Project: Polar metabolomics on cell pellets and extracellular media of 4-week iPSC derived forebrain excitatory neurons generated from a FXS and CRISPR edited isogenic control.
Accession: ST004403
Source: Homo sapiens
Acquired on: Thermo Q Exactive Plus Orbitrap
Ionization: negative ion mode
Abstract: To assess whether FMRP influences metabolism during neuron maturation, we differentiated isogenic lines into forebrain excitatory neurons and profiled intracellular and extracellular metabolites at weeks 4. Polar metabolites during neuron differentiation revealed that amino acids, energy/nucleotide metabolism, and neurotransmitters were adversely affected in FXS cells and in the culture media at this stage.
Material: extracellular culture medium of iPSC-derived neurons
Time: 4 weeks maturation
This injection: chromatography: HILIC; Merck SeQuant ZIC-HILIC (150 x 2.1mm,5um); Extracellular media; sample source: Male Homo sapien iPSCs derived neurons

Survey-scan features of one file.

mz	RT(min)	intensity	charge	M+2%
330.862	7.19	9.0e4	-	-
78.918	7.21	7.1e5	-	-
252.884	7.21	2.8e5	-	-
126.019	7.21	1.3e5	-	-
253.121	7.21	1.1e5	-	-
257.819	7.21	1.0e5	-	-
188.082	7.21	9.8e4	-	-
245.115	7.21	9.1e4	-	-
108.038	7.23	3.8e5	-	-
254.882	7.23	3.0e5	-	-
190.062	7.23	1.6e5	-	-
135.038	7.23	1.2e5	-	-
96.044	7.23	1.1e5	-	-
197.058	7.23	1.1e5	-	-
92.013	7.23	1.0e5	-	-
136.039	7.23	8.7e4	-	-
215.032	7.25	5.8e5	-	-
136.876	7.25	2.2e5	-	-
217.030	7.25	2.0e5	-	-
164.835	7.25	1.3e5	-	-
340.953	7.25	1.1e5	-	-
195.067	7.25	9.2e4	-	-
173.083	7.28	7.5e5	-	-
149.046	7.28	7.3e5	-	-
160.051	7.28	7.2e5	-	-
161.046	7.28	6.9e5	-	-
184.062	7.28	5.7e5	-	-
201.078	7.28	5.5e5	-	-
152.046	7.28	5.4e5	-	-
190.073	7.28	5.3e5	-	-
210.078	7.28	5.1e5	-	-
123.019	7.28	5.1e5	-	-
139.050	7.28	4.8e5	-	-
150.030	7.28	4.7e5	-	-
117.020	7.28	4.6e5	-	-
160.062	7.28	4.6e5	-	-
120.019	7.28	4.5e5	-	-
94.003	7.28	4.3e5	-	-
140.046	7.28	4.2e5	-	-
158.046	7.28	4.1e5	-	-
